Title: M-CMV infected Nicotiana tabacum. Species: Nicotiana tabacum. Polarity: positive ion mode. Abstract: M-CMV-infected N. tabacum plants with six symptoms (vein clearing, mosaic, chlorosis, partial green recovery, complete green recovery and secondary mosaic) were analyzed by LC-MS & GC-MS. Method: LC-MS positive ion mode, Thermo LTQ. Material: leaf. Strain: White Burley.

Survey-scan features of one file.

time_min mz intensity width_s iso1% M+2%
5.43 309.4 1.4e5 2 - -
5.43 287.1 1.1e5 2 - -
5.45 937.8 8.1e5 4 53 17
5.45 537.5 8.1e4 1 35 10
5.46 932.5 3.1e5 6 48 -
5.46 268.2 1.1e5 3 28 14
5.48 316.1 1.6e5 5 - -
5.48 289.3 1.5e6 1 21 3
5.48 306.1 1.1e6 2 20 3
5.48 635.2 7.0e5 1 39 10
5.48 271.3 6.3e5 1 21 -
5.48 329.3 6.1e5 2 22 5
5.48 559.6 1.5e5 1 41 -
5.48 634.6 1.1e5 4 - -
5.48 577.5 1.1e5 1 - -
5.49 324.2 2.9e5 3 - -
5.49 305.4 2.2e5 3 - -
5.49 323.3 1.8e5 3 - -
5.50 794.4 6.2e5 3 49 13
5.50 793.7 1.1e5 4 - -
5.51 799.8 6.8e5 4 52 14
5.52 379.2 3.0e5 2 27 -
5.52 95.4 8.4e4 8 - -
5.53 423.3 8.3e4 3 33 -
5.54 682.1 2.7e5 3 - -
5.55 769.8 1.0e6 3 46 12
5.55 764.4 9.6e5 3 43 13
5.56 681.7 2.8e5 2 - -
5.56 763.8 1.7e5 4 - -
5.57 706.3 7.9e4 2 - -
5.59 904.9 8.5e4 5 - -
5.61 332.2 2.5e5 2 23 -
5.61 699.6 9.0e4 17 - -
5.62 687.8 1.2e5 5 52 -
5.62 308.1 1.0e5 1 - -
5.62 905.2 9.4e4 18 - -
5.62 367.5 8.4e4 15 - -
5.63 904.0 9.9e4 4 - -
5.63 682.2 1.7e5 5 44 -
5.65 959.8 1.8e6 3 52 20
